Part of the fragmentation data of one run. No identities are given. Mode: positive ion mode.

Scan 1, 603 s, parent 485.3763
- intense: 485.379
- moderate: 155.177 / 159.116 / 294.157 / 355.241 / 471.336 / 482.275 / 483.303

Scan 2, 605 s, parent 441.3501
- intense: 441.353
- moderate: 109.067 / 153.057 / 181.049
- faint: 439.241 / 439.278 / 439.371

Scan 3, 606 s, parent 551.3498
- intense: 207.066 / 549.342 / 551.354
- moderate: 139.077 / 161.065 / 165.055 / 166.063 / 167.069 / 179.073 / 183.065 / 184.075 / 185.080 / 225.077 / 254.151 / 266.141 / 281.141 / 377.191 / 381.289 / 437.787 / 439.225 / 489.331 / 491.340

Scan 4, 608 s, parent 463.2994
- intense: 463.303
- faint: 141.052 / 351.177

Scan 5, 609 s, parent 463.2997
- intense: 463.304
- faint: 111.043 / 141.054 / 163.069 / 171.129 / 189.901 / 325.280 / 351.178 / 407.233

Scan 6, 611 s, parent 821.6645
- intense: 184.074 / 821.674
- moderate: 185.078 / 313.277 / 817.495 / 819.695
- faint: 47.989 / 109.115 / 124.996 / 125.015 / 165.959 / 168.079 / 186.080 / 381.304 / 436.199 / 463.302 / 505.347 / 575.506 / 810.596 / 818.488 / 819.405 / 819.504

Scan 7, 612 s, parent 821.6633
- intense: 184.074
- moderate: 819.511
- faint: 63.938 / 168.075 / 185.076 / 186.076 / 239.026 / 304.195 / 355.157 / 362.197 / 368.776 / 381.298 / 499.328 / 544.329 / 620.603 / 642.588 / 759.525 / 799.540 / 817.487 / 818.503 / 818.694 / 819.718

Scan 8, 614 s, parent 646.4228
- intense: 228.138 / 234.148 / 534.303 / 584.391 / 586.399 / 643.586 / 644.408 / 646.426
- moderate: 155.018 / 207.134 / 223.101 / 256.132 / 262.146 / 280.155 / 302.136 / 320.150 / 333.166 / 337.103 / 422.170 / 472.269 / 474.275 / 644.586

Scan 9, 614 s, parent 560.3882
- intense: 197.081 / 558.371 / 560.393
- moderate: 133.065 / 138.017 / 151.074 / 179.070 / 181.114 / 208.137 / 237.219 / 239.094 / 257.097 / 276.125 / 369.228 / 448.279 / 451.222 / 503.340

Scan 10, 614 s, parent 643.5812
- intense: 171.014 / 207.135 / 216.098 / 216.136 / 234.149 / 246.149 / 256.130 / 261.106 / 274.144 / 280.151 / 302.137 / 320.144 / 362.155 / 474.279 / 477.318 / 532.281 / 534.300 / 584.393 / 586.408 / 587.399 / 641.393 / 643.581

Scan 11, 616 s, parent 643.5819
- intense: 121.011 / 173.134 / 228.143 / 234.150 / 246.149 / 256.134 / 262.142 / 274.144 / 280.151 / 302.144 / 320.149 / 333.167 / 362.152 / 391.214 / 403.250 / 445.250 / 472.267 / 473.268 / 534.309 / 535.300 / 584.391 / 643.588

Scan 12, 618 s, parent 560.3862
- intense: 179.071 / 446.247 / 558.378 / 560.390
- moderate: 133.065 / 151.074 / 197.079 / 208.132 / 216.104 / 218.115 / 234.113 / 236.132 / 276.125 / 305.175 / 336.142 / 337.144 / 388.251 / 391.211 / 448.264 / 449.276 / 502.299 / 503.345

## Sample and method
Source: Tunicata
Mass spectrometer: Bruker Maxis qTOF
Preparation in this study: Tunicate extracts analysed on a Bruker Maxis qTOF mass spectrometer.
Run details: setting: South Africa marine collection; material: tunicate extract; method: Bruker Maxis qTOF
Dataset: South African Tunicate Collection
Keywords: Tunicates
